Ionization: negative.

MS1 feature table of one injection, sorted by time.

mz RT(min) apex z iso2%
357.738 1.42 1.6e1 - -
853.956 1.42 1.5e1 - -
230.845 1.42 7.1e0 - -
687.096 1.43 2.6e1 - -
495.929 1.43 2.0e1 - -
345.912 1.43 2.0e1 - -
509.906 1.43 1.2e1 - -
354.064 1.44 2.7e1 - -
273.095 1.44 2.2e1 - -
437.046 1.44 6.9e0 - -
458.968 1.45 4.0e1 - -
721.041 1.45 2.4e1 - -
315.006 1.45 2.0e1 - -
1057.172 1.45 2.0e1 - -
668.080 1.45 3.7e1 - -
764.042 1.45 3.2e1 - -
691.061 1.45 1.4e1 - -
1452.153 1.45 1.2e1 - -
829.989 1.45 1.0e1 - -
1079.076 1.45 8.4e0 - -
195.968 1.45 6.1e0 - -
179.047 1.46 4.4e1 - -
160.009 1.46 4.1e1 - -
651.118 1.46 3.4e1 - -
345.033 1.46 1.6e1 - -
442.009 1.46 1.5e1 - -
652.113 1.46 1.2e1 - -
637.114 1.47 4.2e1 - -
354.997 1.47 2.0e1 - -
346.034 1.47 1.9e1 - -
1058.186 1.47 9.1e0 - -
1124.117 1.47 8.1e0 - -
166.097 1.47 6.1e0 - -
803.969 1.47 5.1e0 - -
338.073 1.48 4.2e1 - -
816.996 1.48 2.8e1 - -
356.999 1.48 2.1e1 - -
309.085 1.48 1.1e1 - -
116.928 1.48 1.1e1 - -
1030.127 1.48 6.1e0 - -
